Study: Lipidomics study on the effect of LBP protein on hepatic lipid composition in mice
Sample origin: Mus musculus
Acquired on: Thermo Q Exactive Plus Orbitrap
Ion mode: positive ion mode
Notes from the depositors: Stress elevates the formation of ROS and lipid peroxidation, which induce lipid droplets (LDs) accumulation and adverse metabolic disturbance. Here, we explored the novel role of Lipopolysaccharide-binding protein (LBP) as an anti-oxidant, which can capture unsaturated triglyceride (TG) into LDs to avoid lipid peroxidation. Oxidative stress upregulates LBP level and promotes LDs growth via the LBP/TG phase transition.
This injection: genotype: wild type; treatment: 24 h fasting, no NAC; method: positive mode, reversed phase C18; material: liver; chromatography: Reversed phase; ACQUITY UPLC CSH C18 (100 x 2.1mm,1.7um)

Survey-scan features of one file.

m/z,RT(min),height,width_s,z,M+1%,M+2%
948.800,19.86,9.5e6,5,-,-,-
758.568,19.86,9.1e6,5,1,54,-
894.753,19.86,7.6e6,5,1,70,-
944.770,19.86,6.4e6,5,1,67,-
847.756,19.86,6.0e6,5,-,-,-
782.568,19.86,6.0e6,5,1,45,-
806.568,19.86,4.6e6,5,-,-,-
760.582,19.86,4.3e6,5,1,44,-
844.738,19.86,4.2e6,5,1,56,-
786.599,19.86,3.8e6,5,1,50,18
810.599,19.86,3.8e6,5,1,55,18
768.552,19.86,3.4e6,5,1,40,8
942.848,19.86,3.4e6,5,-,-,-
951.818,19.86,3.2e6,5,-,-,-
868.739,19.86,3.2e6,5,1,59,-
954.844,19.86,3.2e6,5,-,-,-
918.752,19.86,2.5e6,5,1,68,-
970.876,19.86,2.4e6,5,1,72,-
820.736,19.86,2.3e6,5,-,-,-
904.750,19.86,2.2e6,5,-,-,-
905.756,19.86,2.0e6,5,-,-,-
834.600,19.86,1.9e6,5,1,51,-
888.760,19.86,1.7e6,8,-,-,-
930.770,19.86,1.7e6,12,1,76,-
787.667,19.86,1.6e6,5,-,-,-
890.770,19.86,1.5e6,6,-,-,-
825.772,19.86,1.5e6,138,-,-,-
928.753,19.86,1.5e6,6,1,75,-
966.849,19.86,1.5e6,5,-,-,-
813.686,19.86,1.4e6,5,1,56,-
860.769,19.86,1.4e6,5,-,-,-
808.579,19.86,1.4e6,5,1,37,-
816.705,19.86,1.3e6,6,-,-,-
887.787,19.86,1.3e6,5,-,-,-
914.816,19.86,1.2e6,16,-,-,-
892.737,19.86,1.1e6,5,1,46,-
218.693,19.86,1.1e6,5,-,-,-
902.734,19.86,1.1e6,5,-,-,-
970.785,19.86,1.1e6,5,1,78,-
815.698,19.86,1.1e6,5,-,-,-
818.720,19.86,9.9e5,8,-,-,-
975.819,19.86,9.9e5,6,-,-,-
740.521,19.86,9.9e5,9,-,-,-
218.189,19.86,9.8e5,5,-,-,-
921.863,20.00,1.7e6,148,-,-,-
919.848,20.27,1.8e6,161,-,-,-
883.769,20.38,6.2e6,57,1,57,-
1467.004,20.47,1.5e6,19,1,101,101
899.742,20.49,1.9e6,15,1,57,-
897.727,20.51,1.9e6,23,1,54,-
232.115,20.56,1.2e6,23,-,-,-
948.798,20.63,1.7e7,5,1,62,-
946.783,20.63,1.7e7,5,1,62,-
950.813,20.63,1.3e7,5,1,61,-
904.752,20.63,1.3e7,5,1,91,-
894.755,20.63,1.1e7,5,1,59,-
758.568,20.63,1.1e7,5,1,45,-
903.740,20.63,1.1e7,5,-,-,-
879.740,20.63,1.1e7,5,1,53,-
806.569,20.63,1.1e7,5,1,51,21
890.777,20.63,1.0e7,7,-,-,-
944.769,20.63,9.7e6,5,1,70,-
930.771,20.63,9.5e6,7,1,71,-
888.764,20.63,9.3e6,7,-,-,-
782.568,20.63,9.1e6,5,1,51,-
916.790,20.63,8.1e6,7,-,-,-
928.756,20.63,8.1e6,5,1,68,-
932.786,20.63,8.0e6,7,1,57,-
952.828,20.63,7.9e6,5,1,52,-
844.739,20.63,7.7e6,5,1,54,-
914.775,20.63,7.6e6,7,-,-,-
877.728,20.63,7.5e6,5,1,65,-
786.599,20.63,6.8e6,5,1,49,25
760.583,20.63,6.7e6,5,1,44,16
956.861,20.63,6.2e6,5,1,55,-
881.753,20.63,6.1e6,62,1,56,-
575.502,20.63,5.7e6,5,1,45,-
958.877,20.63,5.7e6,5,1,72,-
601.519,20.63,5.5e6,5,1,50,-
918.808,20.63,5.5e6,8,-,-,-
868.740,20.63,5.3e6,7,1,44,-
636.556,20.63,5.3e6,5,1,43,-
820.738,20.63,5.1e6,5,1,55,-
954.845,20.63,5.1e6,5,1,54,-
577.518,20.63,5.0e6,7,1,35,-
901.728,20.63,5.0e6,5,-,-,-
892.793,20.63,4.7e6,7,1,46,-
822.753,20.63,4.5e6,7,1,49,-
810.600,20.63,4.3e6,5,1,54,18
599.503,20.63,4.2e6,5,1,38,-
918.750,20.63,3.9e6,7,1,52,-
927.741,20.63,3.7e6,5,-,-,-
944.865,20.63,3.5e6,5,1,63,-
982.879,20.63,3.3e6,5,1,59,-
603.534,20.63,3.3e6,7,-,-,-
834.600,20.63,3.1e6,5,1,62,25
972.800,20.63,3.0e6,7,1,62,-
888.802,20.63,3.0e6,7,1,66,-
824.768,20.63,2.9e6,7,1,50,-
974.814,20.63,2.8e6,5,1,78,-
